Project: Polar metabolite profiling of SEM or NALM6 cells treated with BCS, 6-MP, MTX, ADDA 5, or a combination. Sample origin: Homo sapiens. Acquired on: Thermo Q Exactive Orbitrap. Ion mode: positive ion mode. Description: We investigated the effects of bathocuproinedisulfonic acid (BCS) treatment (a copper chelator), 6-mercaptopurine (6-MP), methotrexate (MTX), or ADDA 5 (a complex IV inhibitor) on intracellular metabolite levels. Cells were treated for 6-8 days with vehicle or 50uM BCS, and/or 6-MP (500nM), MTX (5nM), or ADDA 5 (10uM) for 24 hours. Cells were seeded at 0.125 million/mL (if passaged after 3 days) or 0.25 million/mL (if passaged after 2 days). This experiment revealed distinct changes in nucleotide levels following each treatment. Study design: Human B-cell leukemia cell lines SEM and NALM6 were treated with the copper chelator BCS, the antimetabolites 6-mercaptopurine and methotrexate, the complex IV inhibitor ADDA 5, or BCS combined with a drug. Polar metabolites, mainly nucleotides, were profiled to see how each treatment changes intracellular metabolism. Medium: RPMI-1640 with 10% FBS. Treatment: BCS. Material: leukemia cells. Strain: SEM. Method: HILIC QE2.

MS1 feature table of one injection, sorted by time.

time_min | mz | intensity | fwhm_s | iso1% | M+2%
9.10 | 433.331 | 1.9e5 | 16 | - | -
9.10 | 438.095 | 1.7e5 | 15 | - | -
9.13 | 269.099 | 7.9e5 | 35 | - | -
9.13 | 73.790 | 5.9e5 | 12 | - | -
9.13 | 136.112 | 2.6e5 | 56 | - | -
9.13 | 542.069 | 2.4e5 | 12 | - | -
9.13 | 73.789 | 1.9e5 | 12 | - | -
9.13 | 169.986 | 1.6e5 | 9 | - | -
9.15 | 123.055 | 1.0e6 | 15 | - | -
9.15 | 192.087 | 6.1e5 | 16 | - | -
9.15 | 266.087 | 6.0e5 | 35 | - | -
9.15 | 789.130 | 4.1e5 | 9 | - | -
9.15 | 85.052 | 3.8e5 | 6 | - | -
9.15 | 130.088 | 2.8e5 | 18 | - | -
9.18 | 437.092 | 1.0e6 | 13 | - | -
9.18 | 183.040 | 8.2e5 | 15 | - | -
9.18 | 236.076 | 7.3e5 | 12 | - | -
9.18 | 250.111 | 5.5e5 | 34 | - | -
9.18 | 169.058 | 5.5e5 | 13 | - | -
9.18 | 110.027 | 4.9e5 | 16 | - | -
9.18 | 428.036 | 3.4e5 | 10 | - | -
9.18 | 130.010 | 3.3e5 | 18 | - | -
9.18 | 159.113 | 3.2e5 | 25 | - | -
9.18 | 163.133 | 2.6e5 | 18 | - | -
9.18 | 174.076 | 1.7e5 | 19 | - | -
9.18 | 445.978 | 1.7e5 | 12 | - | -
9.20 | 251.036 | 5.8e5 | 12 | - | -
9.20 | 130.040 | 4.3e5 | 19 | - | -
9.20 | 79.021 | 3.8e5 | 70 | - | -
9.20 | 108.011 | 2.7e5 | 12 | - | -
9.20 | 171.040 | 2.6e5 | 16 | - | -
9.20 | 293.145 | 1.8e5 | 9 | - | -
9.23 | 201.051 | 1.4e6 | 15 | - | -
9.23 | 153.030 | 5.1e5 | 9 | - | -
9.23 | 112.039 | 4.0e5 | 26 | - | -
9.23 | 167.048 | 3.5e5 | 13 | - | -
9.23 | 626.978 | 2.7e5 | 19 | - | -
9.23 | 233.084 | 1.9e5 | 13 | - | -
9.23 | 165.029 | 1.9e5 | 7 | - | -
9.23 | 118.050 | 1.7e5 | 25 | - | -
9.25 | 219.061 | 1.1e6 | 16 | - | -
9.25 | 344.097 | 2.4e5 | 35 | - | -
9.25 | 75.031 | 2.0e5 | 12 | - | -
9.25 | 142.086 | 1.3e5 | 12 | - | -
9.28 | 131.047 | 1.6e6 | 16 | - | -
9.28 | 129.066 | 7.9e5 | 18 | - | -
9.28 | 551.073 | 4.7e5 | 18 | 36 | -
9.28 | 235.634 | 3.9e5 | 7 | - | -
9.28 | 456.059 | 2.7e5 | 31 | - | -
9.28 | 163.112 | 1.6e5 | 28 | - | -
9.28 | 351.055 | 1.4e5 | 13 | - | -
9.28 | 84.042 | 1.3e5 | 10 | - | -
9.30 | 80.049 | 2.2e5 | 18 | - | -
9.30 | 130.071 | 1.9e5 | 13 | - | -
9.30 | 451.119 | 1.3e5 | 22 | - | -
9.32 | 209.077 | 8.2e5 | 34 | - | -
9.32 | 144.982 | 4.8e5 | 37 | - | -
9.32 | 473.119 | 4.0e5 | 10 | - | -
9.32 | 130.061 | 3.5e5 | 7 | - | -
9.32 | 130.012 | 2.5e5 | 13 | - | -
9.32 | 255.016 | 2.3e5 | 19 | - | -
9.32 | 391.018 | 2.1e5 | 25 | - | -
9.32 | 463.119 | 2.0e5 | 18 | - | -
9.32 | 363.103 | 1.5e5 | 16 | - | -
9.32 | 517.130 | 1.3e5 | 18 | - | -
9.35 | 194.066 | 1.1e6 | 20 | - | -
9.35 | 375.040 | 8.1e5 | 23 | - | -
9.35 | 178.043 | 4.8e5 | 20 | - | -
9.35 | 394.078 | 3.3e5 | 19 | - | -
9.35 | 97.028 | 2.3e5 | 34 | - | -
9.35 | 360.149 | 2.0e5 | 9 | - | -
9.35 | 150.128 | 2.0e5 | 37 | - | -
9.35 | 282.082 | 1.9e5 | 44 | - | -
9.35 | 286.055 | 1.8e5 | 20 | - | -
9.35 | 178.159 | 1.6e5 | 44 | - | -
9.35 | 332.097 | 1.5e5 | 10 | - | -
9.37 | 95.013 | 1.1e6 | 20 | - | -
9.37 | 368.081 | 7.7e5 | 13 | - | -
9.37 | 157.061 | 7.3e5 | 13 | - | -
9.37 | 267.061 | 6.7e5 | 12 | - | -
9.37 | 365.105 | 4.6e5 | 16 | - | -
9.37 | 113.023 | 3.7e5 | 22 | - | -
9.37 | 416.067 | 3.3e5 | 23 | - | -
9.37 | 363.114 | 2.9e5 | 12 | - | -
9.37 | 177.066 | 2.9e5 | 13 | - | -
9.37 | 312.082 | 1.9e5 | 15 | - | -
9.37 | 183.076 | 1.9e5 | 12 | - | -
9.37 | 403.098 | 1.8e5 | 9 | - | -
9.37 | 358.124 | 1.6e5 | 16 | - | -
9.37 | 123.100 | 1.4e5 | 6 | - | -
9.40 | 129.018 | 1.4e6 | 19 | - | -
9.40 | 74.024 | 8.6e5 | 12 | - | -
9.40 | 311.050 | 5.9e5 | 13 | - | -
9.40 | 365.082 | 4.8e5 | 16 | - | -
9.40 | 222.061 | 4.4e5 | 23 | - | -
9.40 | 264.084 | 3.5e5 | 12 | - | -
9.40 | 111.008 | 3.0e5 | 19 | - | -
9.40 | 181.061 | 2.8e5 | 13 | - | -
9.40 | 667.134 | 2.2e5 | 13 | - | -
9.40 | 373.037 | 2.1e5 | 9 | - | -
9.40 | 248.124 | 2.0e5 | 18 | - | -
9.40 | 334.075 | 2.0e5 | 18 | - | -
9.40 | 190.050 | 2.0e5 | 10 | - | -
9.40 | 208.082 | 1.9e5 | 15 | - | -
9.40 | 307.065 | 1.8e5 | 13 | - | -
9.40 | 163.133 | 1.8e5 | 15 | - | -
9.40 | 258.054 | 1.8e5 | 15 | - | -
9.40 | 434.093 | 1.7e5 | 15 | - | -
9.40 | 223.071 | 1.7e5 | 9 | - | -
9.40 | 126.019 | 1.4e5 | 15 | - | -
9.40 | 72.081 | 1.4e5 | 13 | - | -
9.42 | 227.066 | 1.2e6 | 12 | - | -
9.42 | 197.056 | 8.9e5 | 13 | - | -
9.42 | 179.045 | 8.5e5 | 12 | - | -
9.42 | 493.110 | 7.9e5 | 12 | - | -
9.42 | 90.055 | 7.6e5 | 13 | - | -
9.42 | 351.043 | 6.6e5 | 15 | - | -
9.42 | 134.058 | 5.5e5 | 12 | - | -
9.42 | 429.059 | 4.8e5 | 15 | 32 | -
9.42 | 209.056 | 4.4e5 | 10 | - | -
9.42 | 318.081 | 4.1e5 | 16 | - | -
9.42 | 447.105 | 3.9e5 | 10 | 34 | 33
9.42 | 237.006 | 3.6e5 | 16 | - | -
9.42 | 277.103 | 3.4e5 | 13 | - | -
9.42 | 377.086 | 3.1e5 | 15 | - | -
9.42 | 70.029 | 2.6e5 | 7 | - | -
9.42 | 435.020 | 2.3e5 | 7 | - | -
9.42 | 163.050 | 2.3e5 | 16 | - | -
9.42 | 344.058 | 2.2e5 | 15 | - | -
9.42 | 262.103 | 2.1e5 | 15 | - | -
9.42 | 114.055 | 1.8e5 | 15 | - | -
9.42 | 199.071 | 1.8e5 | 18 | - | -
9.42 | 189.087 | 1.7e5 | 13 | - | -
9.42 | 145.061 | 1.6e5 | 13 | - | -
9.42 | 351.103 | 1.6e5 | 13 | - | -
9.42 | 335.108 | 1.6e5 | 20 | - | -
9.42 | 252.071 | 1.4e5 | 12 | - | -
9.45 | 360.060 | 1.4e6 | 19 | - | -
9.45 | 88.039 | 1.2e6 | 10 | - | -
9.45 | 199.021 | 1.1e6 | 13 | - | -
9.45 | 393.102 | 9.3e5 | 13 | 17 | -
9.45 | 291.082 | 8.8e5 | 13 | - | -
9.45 | 136.060 | 8.4e5 | 12 | - | -
9.45 | 146.045 | 5.7e5 | 35 | - | -
9.45 | 156.029 | 5.0e5 | 37 | - | -
9.45 | 276.998 | 4.0e5 | 13 | - | -
9.45 | 381.113 | 3.5e5 | 19 | - | -
9.45 | 320.061 | 3.5e5 | 13 | - | -
9.45 | 433.108 | 3.4e5 | 16 | - | -
9.45 | 364.098 | 3.4e5 | 13 | - | -
9.45 | 399.012 | 3.3e5 | 12 | - | -
9.45 | 421.107 | 2.5e5 | 23 | - | -
9.45 | 273.071 | 2.4e5 | 10 | - | -
9.45 | 284.029 | 2.2e5 | 12 | - | -
9.45 | 350.107 | 2.1e5 | 15 | - | -
9.45 | 342.103 | 2.0e5 | 18 | - | -
9.45 | 317.097 | 2.0e5 | 10 | - | -
9.45 | 124.039 | 1.9e5 | 10 | - | -
9.45 | 376.042 | 1.8e5 | 18 | - | -
9.45 | 413.065 | 1.7e5 | 7 | - | -
9.45 | 363.092 | 1.6e5 | 15 | - | -
9.45 | 349.087 | 1.6e5 | 15 | - | -
9.45 | 331.077 | 1.5e5 | 10 | - | -
9.45 | 168.066 | 1.5e5 | 12 | - | -
9.45 | 113.035 | 1.4e5 | 16 | - | -
9.45 | 331.113 | 1.3e5 | 22 | - | -
9.45 | 308.076 | 1.3e5 | 10 | - | -
9.47 | 321.092 | 1.6e6 | 15 | 12 | -
9.47 | 166.071 | 1.4e6 | 16 | - | -
9.47 | 275.087 | 1.2e6 | 16 | - | -
9.47 | 232.043 | 1.2e6 | 13 | - | -
9.47 | 239.066 | 1.1e6 | 9 | - | -
9.47 | 378.083 | 1.1e6 | 16 | - | -
9.47 | 382.042 | 1.1e6 | 13 | - | -
9.47 | 537.042 | 1.0e6 | 13 | 26 | 12
9.47 | 185.056 | 8.6e5 | 18 | - | -
9.47 | 188.055 | 8.0e5 | 10 | - | -
9.47 | 339.103 | 7.7e5 | 15 | - | -
9.47 | 303.082 | 7.4e5 | 13 | - | -
9.47 | 304.066 | 7.0e5 | 15 | - | -
9.47 | 264.071 | 6.8e5 | 15 | - | -
9.47 | 204.044 | 6.6e5 | 20 | - | -
9.47 | 221.077 | 6.2e5 | 15 | - | -
9.47 | 364.123 | 6.0e5 | 15 | - | -
9.47 | 301.052 | 5.8e5 | 9 | - | -
9.47 | 158.154 | 5.4e5 | 22 | - | -
9.47 | 324.092 | 5.4e5 | 15 | - | -
9.47 | 214.032 | 5.2e5 | 12 | - | -
9.47 | 296.097 | 5.2e5 | 12 | - | -
9.47 | 134.045 | 4.3e5 | 7 | - | -
9.47 | 415.081 | 4.1e5 | 16 | - | -
9.47 | 433.093 | 3.7e5 | 16 | - | -
9.47 | 213.087 | 3.6e5 | 13 | - | -
9.47 | 234.061 | 3.5e5 | 15 | - | -
9.47 | 230.027 | 3.3e5 | 12 | - | -
9.47 | 246.060 | 3.1e5 | 18 | - | -
9.47 | 176.055 | 3.1e5 | 15 | - | -
9.47 | 385.069 | 3.0e5 | 12 | - | -
9.47 | 216.050 | 2.9e5 | 19 | - | -
9.47 | 319.063 | 2.8e5 | 13 | - | -
9.47 | 261.060 | 2.5e5 | 15 | - | -
9.47 | 259.092 | 2.5e5 | 40 | - | -
9.47 | 235.092 | 2.4e5 | 13 | - | -
9.47 | 270.054 | 2.4e5 | 20 | - | -
9.47 | 366.102 | 2.3e5 | 16 | - | -
9.47 | 195.077 | 2.3e5 | 23 | - | -
9.47 | 171.029 | 2.3e5 | 7 | - | -
9.47 | 289.054 | 2.2e5 | 18 | - | -
9.47 | 170.045 | 2.2e5 | 13 | - | -
9.47 | 323.060 | 2.2e5 | 16 | - | -
9.47 | 150.027 | 2.2e5 | 67 | - | -
9.47 | 229.082 | 2.2e5 | 22 | - | -
9.47 | 567.051 | 2.1e5 | 16 | - | -
9.47 | 189.051 | 2.1e5 | 12 | - | -
9.47 | 144.029 | 2.1e5 | 15 | - | -
9.47 | 239.139 | 2.1e5 | 19 | - | -
9.47 | 153.066 | 2.0e5 | 43 | - | -
9.47 | 356.058 | 2.0e5 | 12 | - | -
9.47 | 272.087 | 2.0e5 | 13 | - | -
9.47 | 205.082 | 1.9e5 | 28 | - | -
9.47 | 375.103 | 1.9e5 | 13 | - | -
9.47 | 244.043 | 1.8e5 | 9 | - | -
9.47 | 378.102 | 1.7e5 | 18 | - | -
9.47 | 143.034 | 1.7e5 | 16 | - | -
9.47 | 396.113 | 1.6e5 | 16 | - | -
9.47 | 406.097 | 1.6e5 | 13 | - | -
9.47 | 274.055 | 1.6e5 | 13 | - | -
9.47 | 182.045 | 1.6e5 | 10 | - | -
9.47 | 317.047 | 1.6e5 | 10 | - | -
9.47 | 323.119 | 1.5e5 | 9 | - | -
9.47 | 163.071 | 1.4e5 | 13 | - | -
9.47 | 204.070 | 1.4e5 | 10 | - | -
9.49 | 231.061 | 1.3e6 | 7 | - | -
9.49 | 172.060 | 1.1e6 | 12 | - | -
9.49 | 190.071 | 1.1e6 | 12 | - | -
9.49 | 86.060 | 8.6e5 | 12 | - | -
9.49 | 87.044 | 7.2e5 | 12 | - | -
9.49 | 316.065 | 7.1e5 | 10 | - | -
9.49 | 178.071 | 6.6e5 | 16 | - | -
9.49 | 160.060 | 5.4e5 | 15 | - | -
9.49 | 206.066 | 4.9e5 | 19 | - | -
9.49 | 361.085 | 4.6e5 | 13 | - | -
9.49 | 249.071 | 4.5e5 | 10 | - | -
9.49 | 345.042 | 4.3e5 | 7 | - | -
9.49 | 155.045 | 4.2e5 | 13 | - | -
9.49 | 352.087 | 3.8e5 | 19 | - | -
9.49 | 340.087 | 3.7e5 | 19 | - | -
9.49 | 101.060 | 3.6e5 | 12 | - | -
9.49 | 308.097 | 3.6e5 | 13 | - | -
9.49 | 218.066 | 3.6e5 | 16 | - | -
9.49 | 164.055 | 3.4e5 | 22 | - | -
9.49 | 127.039 | 3.3e5 | 19 | - | -
9.49 | 167.045 | 3.1e5 | 16 | - | -
9.49 | 222.097 | 2.9e5 | 19 | - | -
9.49 | 200.055 | 2.7e5 | 15 | - | -
9.49 | 305.049 | 2.5e5 | 9 | - | -
9.49 | 350.119 | 2.3e5 | 13 | - | -
9.49 | 149.071 | 2.2e5 | 38 | - | -
9.49 | 272.076 | 2.2e5 | 16 | - | -
9.49 | 363.053 | 2.1e5 | 13 | - | -
9.49 | 376.087 | 2.0e5 | 7 | - | -
9.49 | 365.118 | 1.9e5 | 15 | - | -
9.49 | 271.092 | 1.9e5 | 10 | - | -
9.49 | 261.071 | 1.9e5 | 20 | - | -
9.49 | 320.108 | 1.9e5 | 16 | - | -
9.49 | 377.118 | 1.8e5 | 19 | - | -
9.49 | 187.024 | 1.8e5 | 13 | - | -
9.49 | 244.165 | 1.7e5 | 35 | - | -
9.49 | 155.034 | 1.6e5 | 16 | - | -
9.49 | 100.039 | 1.6e5 | 22 | - | -
9.49 | 242.066 | 1.5e5 | 23 | - | -
9.49 | 431.093 | 1.5e5 | 10 | - | -
9.49 | 322.113 | 1.4e5 | 9 | - | -
9.52 | 290.098 | 9.1e5 | 10 | - | -
9.52 | 213.048 | 4.2e5 | 9 | - | -
9.52 | 203.114 | 3.4e5 | 10 | - | -
9.52 | 312.092 | 3.0e5 | 23 | - | -
9.52 | 100.076 | 2.7e5 | 12 | - | -
9.52 | 360.092 | 2.0e5 | 16 | - | -
9.52 | 384.090 | 2.0e5 | 9 | - | -
9.52 | 339.070 | 2.0e5 | 15 | - | -
9.52 | 246.108 | 1.7e5 | 7 | - | -
9.52 | 346.113 | 1.6e5 | 12 | - | -
9.52 | 301.066 | 1.3e5 | 7 | - | -
9.54 | 391.098 | 1.1e6 | 12 | - | -
9.54 | 508.110 | 8.2e5 | 6 | 18 | -
9.54 | 302.098 | 4.9e5 | 13 | - | -
9.54 | 369.053 | 3.5e5 | 7 | - | -
9.54 | 285.070 | 2.2e5 | 20 | - | -
9.54 | 315.081 | 2.2e5 | 19 | - | -
9.54 | 292.114 | 1.5e5 | 16 | - | -
9.54 | 423.124 | 1.4e5 | 13 | - | -
9.57 | 355.068 | 1.3e6 | 9 | 11 | -
9.57 | 338.119 | 6.3e5 | 9 | - | -
9.57 | 232.093 | 3.3e5 | 13 | - | -
9.59 | 125.000 | 1.6e6 | 4 | - | -
9.59 | 136.064 | 1.3e6 | 9 | - | -
9.59 | 198.051 | 6.5e5 | 13 | - | -
9.59 | 107.065 | 2.1e5 | 10 | - | -
9.59 | 227.102 | 2.0e5 | 12 | - | -
9.62 | 131.034 | 1.3e6 | 9 | - | -
9.62 | 163.079 | 1.1e6 | 20 | - | -
9.62 | 85.028 | 7.3e5 | 15 | - | -
9.62 | 76.039 | 6.9e5 | 18 | - | -
9.62 | 89.055 | 3.0e5 | 13 | - | -
9.62 | 80.049 | 2.3e5 | 20 | - | -
9.62 | 425.044 | 1.7e5 | 9 | - | -
9.62 | 163.112 | 1.6e5 | 9 | - | -
9.62 | 153.071 | 1.6e5 | 10 | - | -
9.64 | 184.045 | 4.7e5 | 13 | - | -
9.64 | 538.135 | 4.6e5 | 13 | - | -
9.64 | 295.113 | 3.3e5 | 25 | - | -
9.64 | 516.153 | 2.9e5 | 16 | - | -
9.64 | 241.082 | 2.5e5 | 20 | - | -
9.64 | 115.039 | 2.2e5 | 19 | - | -
9.64 | 164.067 | 2.2e5 | 34 | - | -
9.64 | 663.453 | 2.1e5 | 22 | - | -
9.64 | 399.250 | 2.0e5 | 42 | - | -
9.64 | 375.091 | 1.9e5 | 31 | - | -
9.64 | 240.108 | 1.8e5 | 20 | - | -
9.66 | 98.984 | 1.4e6 | 7 | - | -
9.66 | 216.063 | 9.4e5 | 10 | - | -
9.66 | 298.096 | 5.8e5 | 15 | - | -
9.66 | 71.073 | 4.8e5 | 6 | - | -
9.66 | 222.029 | 3.1e5 | 22 | - | -
9.66 | 317.082 | 2.8e5 | 7 | - | -
9.66 | 146.165 | 2.6e5 | 39 | - | -
9.69 | 122.096 | 1.1e6 | 57 | - | -
9.69 | 86.096 | 1.0e6 | 15 | - | -
9.69 | 96.044 | 9.3e5 | 20 | - | -
9.69 | 110.057 | 7.8e5 | 12 | - | -
9.69 | 80.973 | 3.5e5 | 7 | - | -
9.69 | 242.126 | 3.4e5 | 12 | - | -
9.69 | 148.108 | 1.8e5 | 13 | - | -
9.69 | 145.050 | 1.7e5 | 13 | - | -
9.69 | 90.091 | 1.4e5 | 37 | - | -
9.71 | 389.121 | 9.8e5 | 10 | - | -
9.71 | 197.092 | 3.5e5 | 41 | - | -
9.71 | 170.097 | 2.2e5 | 589 | - | -
9.71 | 161.096 | 1.7e5 | 29 | - | -
9.74 | 427.106 | 5.8e5 | 10 | - | -
9.74 | 126.055 | 4.1e5 | 26 | - | -
9.74 | 237.108 | 3.1e5 | 16 | - | -
9.74 | 179.064 | 2.9e5 | 41 | - | -
9.74 | 550.206 | 2.8e5 | 7 | - | -
9.74 | 247.140 | 2.3e5 | 12 | - | -
9.74 | 130.159 | 2.2e5 | 37 | - | -
9.76 | 80.973 | 5.5e5 | 6 | - | -
9.76 | 339.108 | 4.8e5 | 13 | - | -
9.76 | 71.073 | 4.0e5 | 6 | - | -
9.76 | 395.160 | 3.2e5 | 13 | - | -
9.76 | 156.042 | 2.9e5 | 19 | - | -
9.79 | 220.082 | 1.4e6 | 13 | - | -
9.79 | 184.057 | 5.6e5 | 13 | - | -
9.79 | 184.006 | 3.8e5 | 18 | - | -
9.79 | 213.160 | 2.4e5 | 530 | - | -
9.79 | 660.146 | 2.3e5 | 20 | - | -
9.79 | 76.458 | 1.7e5 | 10 | - | -
9.81 | 710.116 | 7.1e5 | 10 | 21 | -
9.81 | 296.131 | 4.7e5 | 153 | - | -
9.81 | 279.159 | 2.9e5 | 32 | - | -
9.81 | 187.081 | 2.9e5 | 25 | - | -
9.81 | 871.199 | 2.9e5 | 6 | - | -
9.81 | 184.096 | 2.7e5 | 34 | - | -
9.81 | 138.055 | 2.7e5 | 13 | - | -
9.81 | 788.614 | 1.9e5 | 20 | - | -
9.81 | 159.076 | 1.6e5 | 13 | - | -
9.84 | 136.061 | 5.1e5 | 18 | - | -
9.84 | 166.026 | 4.2e5 | 20 | - | -
9.84 | 71.073 | 3.5e5 | 7 | - | -
9.84 | 584.145 | 2.8e5 | 23 | - | -
9.84 | 76.459 | 2.2e5 | 9 | - | -
9.84 | 116.034 | 2.1e5 | 15 | - | -
9.84 | 244.165 | 1.5e5 | 6 | - | -
9.86 | 691.137 | 6.5e5 | 13 | - | -
9.86 | 310.113 | 4.7e5 | 35 | - | -
9.86 | 184.099 | 2.8e5 | 28 | - | -
9.86 | 176.055 | 2.2e5 | 10 | - | -
9.86 | 543.026 | 1.9e5 | 18 | - | -
9.88 | 139.055 | 1.1e6 | 13 | - | -
9.88 | 437.092 | 5.6e5 | 20 | - | -
9.88 | 376.026 | 4.3e5 | 13 | - | -
9.88 | 560.078 | 3.9e5 | 15 | - | -
9.88 | 187.126 | 3.7e5 | 572 | - | -
9.88 | 430.038 | 3.0e5 | 22 | - | -
9.88 | 184.045 | 2.7e5 | 16 | - | -
9.88 | 92.046 | 2.7e5 | 12 | - | -
9.88 | 340.989 | 2.6e5 | 13 | - | -
9.88 | 311.051 | 2.2e5 | 18 | - | -
9.88 | 126.266 | 2.0e5 | 15 | - | -
9.88 | 199.144 | 1.4e5 | 19 | - | -
9.91 | 102.091 | 2.2e5 | 7 | - | -
9.91 | 420.319 | 1.7e5 | 41 | - | -
9.91 | 401.071 | 1.5e5 | 13 | - | -
9.91 | 128.071 | 1.4e5 | 19 | - | -
9.96 | 510.068 | 9.2e5 | 15 | - | -
9.96 | 505.108 | 6.1e5 | 15 | - | -
9.96 | 243.061 | 2.3e5 | 20 | - | -
9.96 | 376.098 | 2.1e5 | 15 | - | -
9.96 | 530.055 | 2.1e5 | 13 | - | -
